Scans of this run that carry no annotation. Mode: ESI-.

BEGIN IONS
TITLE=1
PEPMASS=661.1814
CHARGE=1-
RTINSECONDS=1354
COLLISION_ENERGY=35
630.3104 100
472.2264 69
586.1704 64
471.4540 48
629.5602 40
602.1467 30
644.1851 21
568.1855 17
514.2255 15
570.3372 12
278.9183 12
554.0123 9
616.2701 8
588.2328 7
END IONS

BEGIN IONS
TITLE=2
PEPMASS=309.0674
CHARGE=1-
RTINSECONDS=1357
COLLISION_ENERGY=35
275.0411 100
128.9354 95
256.9780 85
291.0731 69
147.0259 21
179.0208 9
161.0137 9
187.2043 8
263.1317 8
145.1037 7
181.0722 7
213.1171 5
245.0918 3
217.0533 3
END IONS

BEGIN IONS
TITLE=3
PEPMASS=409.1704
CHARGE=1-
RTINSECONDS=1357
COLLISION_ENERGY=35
363.2374 100
309.2021 36
391.0508 9
129.0339 8
364.9013 7
278.9064 5
179.1841 4
305.9787 4
312.9528 3
205.0079 3
323.1845 3
END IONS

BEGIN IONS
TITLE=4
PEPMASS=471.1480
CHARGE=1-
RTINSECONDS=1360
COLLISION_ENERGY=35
342.0831 100
388.1124 59
341.1169 52
425.7926 46
453.6560 19
343.1026 17
455.3582 14
424.9492 13
383.9501 8
220.1034 7
445.1092 6
354.9073 6
454.2924 6
444.3937 5
END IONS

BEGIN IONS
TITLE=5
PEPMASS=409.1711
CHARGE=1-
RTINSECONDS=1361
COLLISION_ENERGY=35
363.1741 100
309.0295 22
129.0500 8
391.0052 7
364.7570 5
END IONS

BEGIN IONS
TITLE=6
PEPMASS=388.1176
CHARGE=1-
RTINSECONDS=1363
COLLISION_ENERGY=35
342.2338 100
226.0711 15
341.1108 12
153.0721 11
224.9138 8
153.9874 7
198.0843 7
268.0194 6
197.0993 5
344.0386 5
END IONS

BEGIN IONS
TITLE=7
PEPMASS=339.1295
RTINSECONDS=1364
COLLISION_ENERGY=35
207.0646 100
293.1446 18
279.1161 10
160.9468 5
321.1397 4
100.9987 4
294.9193 4
END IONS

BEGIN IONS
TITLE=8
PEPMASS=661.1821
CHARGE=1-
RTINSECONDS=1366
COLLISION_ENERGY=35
629.2509 100
471.2299 84
585.2443 58
643.2130 30
513.1797 16
601.2208 12
567.2494 12
619.3255 9
495.1924 6
411.0576 5
535.0439 4
453.2440 4
393.1725 3
611.4376 3
END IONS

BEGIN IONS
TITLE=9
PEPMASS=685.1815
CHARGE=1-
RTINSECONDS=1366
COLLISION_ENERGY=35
667.0917 100
521.1806 24
625.2032 22
581.2945 19
539.0737 11
345.1132 5
362.9740 5
321.1466 3
302.9094 3
423.1649 3
537.3020 3
END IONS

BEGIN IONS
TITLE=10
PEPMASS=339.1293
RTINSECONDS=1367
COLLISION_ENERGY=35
207.1413 100
293.2039 19
279.1670 16
297.0991 7
161.0430 7
100.9739 4
295.0369 3
END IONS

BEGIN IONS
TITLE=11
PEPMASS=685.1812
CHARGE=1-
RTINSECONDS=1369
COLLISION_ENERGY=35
667.1985 100
521.2496 26
581.2677 12
625.1108 12
538.9921 10
303.0783 7
363.0052 5
217.1781 4
345.1696 4
END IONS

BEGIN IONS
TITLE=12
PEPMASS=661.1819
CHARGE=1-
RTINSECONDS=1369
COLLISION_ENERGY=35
629.1843 100
471.2396 71
585.2120 39
643.1805 20
513.1628 15
567.2871 15
601.0594 10
453.0572 8
535.1052 6
435.2376 5
411.1763 5
619.3808 4
495.2676 3
END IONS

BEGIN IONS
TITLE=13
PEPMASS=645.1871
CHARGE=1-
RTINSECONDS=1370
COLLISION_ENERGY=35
585.3260 100
513.2162 35
567.1538 17
603.3235 13
453.2445 9
471.0317 7
627.0425 3
303.0339 3
381.1598 3
613.1934 3
END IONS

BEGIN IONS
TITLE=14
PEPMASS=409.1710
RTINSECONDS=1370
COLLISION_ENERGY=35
363.1993 100
309.0648 18
129.0353 4
391.1493 4
178.9436 3
END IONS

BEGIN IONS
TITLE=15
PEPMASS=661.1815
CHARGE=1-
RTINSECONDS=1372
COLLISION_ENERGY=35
629.1943 100
471.2938 61
585.2256 45
643.2658 29
513.2187 28
567.2111 18
601.2524 13
453.1087 10
619.2797 8
411.2805 6
535.2398 5
611.1546 5
495.0258 5
435.2222 4
END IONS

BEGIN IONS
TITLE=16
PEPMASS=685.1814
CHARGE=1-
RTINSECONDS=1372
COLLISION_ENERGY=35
667.2136 100
521.2181 39
581.1524 19
625.0731 11
539.1400 4
320.9693 4
END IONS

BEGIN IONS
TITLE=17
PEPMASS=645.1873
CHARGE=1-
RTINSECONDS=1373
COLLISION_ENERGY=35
585.2121 100
567.2734 36
513.1953 32
453.0067 10
603.2290 8
541.2197 3
304.9900 3
END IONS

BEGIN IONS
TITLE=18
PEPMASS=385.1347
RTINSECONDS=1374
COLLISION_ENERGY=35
339.1666 100
343.2734 4
END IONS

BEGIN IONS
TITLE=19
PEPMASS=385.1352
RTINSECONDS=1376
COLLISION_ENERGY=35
339.1674 100
340.9660 3
301.2049 3
END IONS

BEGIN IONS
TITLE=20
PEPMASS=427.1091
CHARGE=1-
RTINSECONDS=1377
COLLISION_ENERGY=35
383.1612 100
381.2527 8
409.2439 4
337.2320 3
END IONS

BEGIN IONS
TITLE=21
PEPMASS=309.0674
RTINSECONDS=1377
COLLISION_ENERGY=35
274.9688 100
257.1497 81
291.0553 70
129.0716 39
147.0753 24
160.9999 16
144.9752 12
281.0695 9
181.0232 7
178.9507 7
100.9675 7
263.1323 6
187.1121 6
143.1280 4
END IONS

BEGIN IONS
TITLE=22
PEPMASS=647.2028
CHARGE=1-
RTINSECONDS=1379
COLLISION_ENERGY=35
587.0571 100
605.2505 64
415.0975 62
615.2515 45
265.0722 31
629.1586 19
569.1330 15
573.1874 14
379.1379 13
561.3259 9
397.0901 7
603.3074 6
555.3967 6
557.0637 5
END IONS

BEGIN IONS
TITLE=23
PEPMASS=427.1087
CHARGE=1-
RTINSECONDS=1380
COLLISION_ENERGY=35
383.1797 100
END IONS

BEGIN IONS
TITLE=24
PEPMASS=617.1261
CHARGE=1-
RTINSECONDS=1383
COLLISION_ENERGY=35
309.1519 100
487.2354 38
341.0242 37
275.1519 36
599.2296 22
307.0898 16
256.9739 13
212.9389 6
291.3448 4
527.0814 3
END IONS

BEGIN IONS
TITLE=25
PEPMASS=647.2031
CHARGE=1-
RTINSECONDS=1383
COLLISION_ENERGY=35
605.1878 100
587.2222 89
615.2916 41
569.1987 16
265.0735 15
415.1987 13
555.2294 11
397.2867 10
529.2786 9
515.0086 7
573.2929 7
629.0584 7
568.1157 6
457.0631 5
END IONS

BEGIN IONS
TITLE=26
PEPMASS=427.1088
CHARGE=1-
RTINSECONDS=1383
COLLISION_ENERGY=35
383.1114 100
END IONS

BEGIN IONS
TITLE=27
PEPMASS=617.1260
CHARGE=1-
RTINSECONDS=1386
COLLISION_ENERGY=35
309.1542 100
340.9946 36
487.1503 35
275.1573 33
599.1405 24
257.0383 18
307.0104 13
291.1062 5
181.0691 3
END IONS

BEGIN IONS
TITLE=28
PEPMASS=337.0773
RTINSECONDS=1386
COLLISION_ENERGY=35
277.0999 100
175.0854 29
228.9674 10
173.9915 9
128.9879 9
141.0726 7
156.9563 7
319.0270 6
169.1413 6
115.0214 5
291.0388 5
135.0323 4
217.1364 3
113.0192 3
END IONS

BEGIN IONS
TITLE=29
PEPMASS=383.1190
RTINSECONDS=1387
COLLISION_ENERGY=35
341.1821 100
322.9965 40
365.0747 5
337.0952 4
END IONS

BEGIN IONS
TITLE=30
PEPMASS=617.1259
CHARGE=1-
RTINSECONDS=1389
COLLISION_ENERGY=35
309.0274 100
340.9909 39
275.0473 35
487.0955 32
599.0604 13
307.1067 13
257.1419 9
291.1812 7
213.0874 3
END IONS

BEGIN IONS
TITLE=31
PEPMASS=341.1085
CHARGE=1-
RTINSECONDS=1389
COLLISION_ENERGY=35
179.0375 100
295.2254 52
160.8793 27
143.0069 18
208.1846 13
112.9137 13
130.9883 11
118.9554 10
323.1803 10
207.0855 6
264.9878 6
278.9504 6
149.1954 4
297.1914 4
END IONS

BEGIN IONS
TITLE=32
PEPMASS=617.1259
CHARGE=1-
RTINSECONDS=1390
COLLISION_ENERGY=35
309.0751 100
310.1154 78
488.2694 46
274.9778 39
341.0052 39
342.0626 38
487.4062 30
276.1794 24
600.1339 21
307.1695 19
257.1136 15
308.1740 11
292.0347 10
258.2141 8
END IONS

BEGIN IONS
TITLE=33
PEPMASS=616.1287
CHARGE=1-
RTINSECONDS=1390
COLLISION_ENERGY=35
309.1776 100
308.1582 86
486.0742 64
340.0000 44
275.0866 38
341.0406 36
274.1609 30
306.0708 24
307.1321 23
598.1906 21
257.1857 19
487.0201 13
256.1176 10
364.3097 6
END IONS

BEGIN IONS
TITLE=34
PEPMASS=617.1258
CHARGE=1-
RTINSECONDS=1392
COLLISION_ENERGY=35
310.1502 100
309.1044 98
342.0631 62
488.1957 55
274.9942 49
599.9896 42
340.9207 31
276.0638 29
308.1324 26
487.1755 22
257.1779 18
307.1218 9
292.0302 6
343.1955 5
END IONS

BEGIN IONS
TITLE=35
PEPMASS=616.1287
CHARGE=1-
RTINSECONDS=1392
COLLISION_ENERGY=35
309.1971 100
308.0716 81
486.0773 61
341.1187 57
274.0332 49
340.0226 44
598.1089 43
275.1135 40
257.0819 15
306.1929 14
487.1937 14
307.0850 14
256.1581 10
290.1976 6
END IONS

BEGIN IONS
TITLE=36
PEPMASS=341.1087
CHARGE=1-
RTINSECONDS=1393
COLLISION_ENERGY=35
178.9285 100
295.2190 39
118.9854 20
112.9547 20
143.0579 15
161.0154 15
323.0190 12
275.0529 9
125.0790 9
101.1152 8
131.0294 7
206.9365 7
265.0406 6
281.0467 6
END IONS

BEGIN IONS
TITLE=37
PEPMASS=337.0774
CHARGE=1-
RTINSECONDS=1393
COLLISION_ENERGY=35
277.1621 100
175.0449 37
174.0264 18
319.0228 11
169.0303 9
115.0949 8
229.0691 6
141.0206 6
157.0905 6
291.1913 5
219.1190 5
259.1179 5
129.0562 4
135.0051 3
END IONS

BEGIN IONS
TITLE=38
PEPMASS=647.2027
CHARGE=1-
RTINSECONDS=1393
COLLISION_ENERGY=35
605.2794 100
587.3005 70
615.1902 61
415.2341 40
397.2368 20
376.9958 14
265.2241 11
629.1737 10
573.0789 8
478.8156 8
555.3272 5
557.4741 5
529.2076 5
439.0812 5
END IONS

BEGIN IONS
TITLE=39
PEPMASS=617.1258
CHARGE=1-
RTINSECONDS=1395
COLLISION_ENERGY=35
309.1075 100
310.1136 84
488.1048 41
341.0227 37
342.1660 37
600.0758 30
275.0173 28
308.1280 26
276.1889 22
257.1734 12
258.0914 10
486.9644 9
307.0424 7
274.1049 6
END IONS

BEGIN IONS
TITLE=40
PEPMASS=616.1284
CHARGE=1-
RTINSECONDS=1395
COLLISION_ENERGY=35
309.1545 100
307.9731 100
486.1808 65
340.0035 35
275.1032 35
274.0041 33
341.1063 32
598.2105 22
306.0625 14
257.1457 14
256.1645 13
487.1888 13
291.0700 7
290.1179 6
END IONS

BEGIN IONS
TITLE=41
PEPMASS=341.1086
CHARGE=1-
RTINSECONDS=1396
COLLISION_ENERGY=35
178.9816 100
295.2947 35
160.8704 25
143.0751 21
113.0417 18
323.0473 16
118.9011 15
275.1191 14
294.6852 9
307.1890 9
101.0365 8
207.2286 8
281.1310 7
149.0105 4
END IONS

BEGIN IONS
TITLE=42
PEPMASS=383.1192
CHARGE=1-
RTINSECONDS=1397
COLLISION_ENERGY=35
341.1175 100
323.1871 41
365.0905 41
207.1646 36
337.0672 16
321.2917 16
175.1312 10
113.0437 9
158.8846 5
339.3098 5
160.8607 5
293.1845 4
208.8286 4
247.2169 4
END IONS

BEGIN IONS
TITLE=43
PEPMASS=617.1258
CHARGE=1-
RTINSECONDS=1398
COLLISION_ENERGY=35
309.1468 100
311.0892 85
275.1736 50
489.2377 47
343.1326 44
601.1439 31
257.1917 20
310.1581 16
429.2552 15
342.1564 11
307.1273 8
488.2337 8
543.0848 7
587.2268 7
END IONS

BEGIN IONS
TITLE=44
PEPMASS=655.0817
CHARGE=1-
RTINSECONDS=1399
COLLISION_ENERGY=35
345.1275 100
346.9673 71
637.0853 70
379.0321 62
525.1551 49
313.0895 33
255.0874 9
237.1920 7
309.1262 4
295.0869 3
341.0162 3
END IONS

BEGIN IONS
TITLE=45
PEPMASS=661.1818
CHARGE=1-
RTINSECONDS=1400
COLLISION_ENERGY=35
630.2310 100
472.1686 57
586.1584 56
644.0925 35
471.2108 27
602.2244 23
514.1368 21
567.8929 13
629.2440 11
584.9744 7
550.3801 5
513.1599 5
305.9918 4
495.3830 4
END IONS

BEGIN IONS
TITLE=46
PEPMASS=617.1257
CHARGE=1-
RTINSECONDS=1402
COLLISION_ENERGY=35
311.1442 100
309.0535 98
488.9024 75
601.1780 51
275.1381 49
343.1171 49
310.1104 44
257.1780 25
428.9643 14
342.3414 13
543.1292 12
276.1466 9
487.4984 9
307.2310 9
END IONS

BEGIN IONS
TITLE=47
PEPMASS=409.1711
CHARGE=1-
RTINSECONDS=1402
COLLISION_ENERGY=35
363.1445 100
309.1557 4
END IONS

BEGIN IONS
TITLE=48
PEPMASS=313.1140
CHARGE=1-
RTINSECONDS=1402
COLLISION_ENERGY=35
267.1724 100
269.1078 5
268.1545 4
298.1226 4
228.9992 4
209.1686 3
END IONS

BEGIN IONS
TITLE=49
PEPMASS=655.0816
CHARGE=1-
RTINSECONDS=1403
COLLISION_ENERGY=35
345.0594 100
347.0967 53
637.2024 53
525.0846 49
312.9628 38
379.0737 35
340.9913 9
636.1993 9
359.1323 5
236.8119 5
475.2507 4
571.1718 4
307.3065 4
508.8295 4
END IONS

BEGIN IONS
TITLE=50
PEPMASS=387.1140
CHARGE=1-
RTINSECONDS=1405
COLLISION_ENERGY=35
341.1238 100
225.0081 43
153.0635 31
267.0872 19
197.1038 11
137.9964 5
END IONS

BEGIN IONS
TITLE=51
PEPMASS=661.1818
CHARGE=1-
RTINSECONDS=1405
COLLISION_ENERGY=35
629.2488 100
471.2061 64
585.1874 45
643.2318 27
567.1392 13
513.1662 12
453.1702 9
495.0971 7
619.3329 6
601.3279 6
411.3135 3
END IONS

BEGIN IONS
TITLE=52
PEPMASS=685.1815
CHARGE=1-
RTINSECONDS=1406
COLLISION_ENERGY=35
667.1500 100
521.1224 23
581.2653 16
345.0324 10
625.1279 8
539.2738 8
321.2670 6
END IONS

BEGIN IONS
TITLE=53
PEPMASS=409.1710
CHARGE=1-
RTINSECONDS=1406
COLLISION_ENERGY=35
363.1035 100
179.0059 5
391.1479 5
309.0833 4
END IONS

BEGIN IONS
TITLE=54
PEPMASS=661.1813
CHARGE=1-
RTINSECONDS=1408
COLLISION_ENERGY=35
629.1809 100
471.2994 64
585.2285 38
643.2115 20
513.1152 17
567.1928 16
619.2738 14
495.1400 5
601.2523 4
411.1296 3
END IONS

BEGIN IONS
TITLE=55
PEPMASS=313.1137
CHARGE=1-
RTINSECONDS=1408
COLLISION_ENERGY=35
267.0537 100
297.9876 5
END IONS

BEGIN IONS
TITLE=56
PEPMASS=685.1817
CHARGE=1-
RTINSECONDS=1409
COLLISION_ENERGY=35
667.2049 100
521.1776 24
625.2236 20
581.2784 19
539.1732 8
302.9721 7
345.1174 5
363.2465 4
321.1777 4
END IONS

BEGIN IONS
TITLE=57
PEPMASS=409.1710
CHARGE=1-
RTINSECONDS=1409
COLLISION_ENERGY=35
363.2055 100
178.9539 7
END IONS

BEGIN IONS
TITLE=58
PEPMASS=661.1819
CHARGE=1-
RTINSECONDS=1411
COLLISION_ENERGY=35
629.2885 100
471.2192 56
585.2009 39
513.2283 19
643.2129 18
567.3149 14
619.3289 7
453.2548 6
601.2854 6
435.2672 5
495.3529 5
393.2393 3
END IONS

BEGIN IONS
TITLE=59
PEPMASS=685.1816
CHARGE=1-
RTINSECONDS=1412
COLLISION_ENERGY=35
667.0264 100
521.2118 28
625.1512 16
580.9910 7
538.9394 6
321.0330 5
303.0175 4
643.1556 3
END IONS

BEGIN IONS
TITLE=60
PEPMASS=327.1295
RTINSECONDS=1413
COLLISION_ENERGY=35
281.1053 100
END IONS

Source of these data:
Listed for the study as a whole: Petroselinum crispum, blank sample
Instrument: LTQ-FT (Thermo Fisher Scientific)
Sample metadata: tissue: shoot; cultivar: Paramount; organism: Petroselinum crispum
Data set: LC-MS analysis of parsley
Accession: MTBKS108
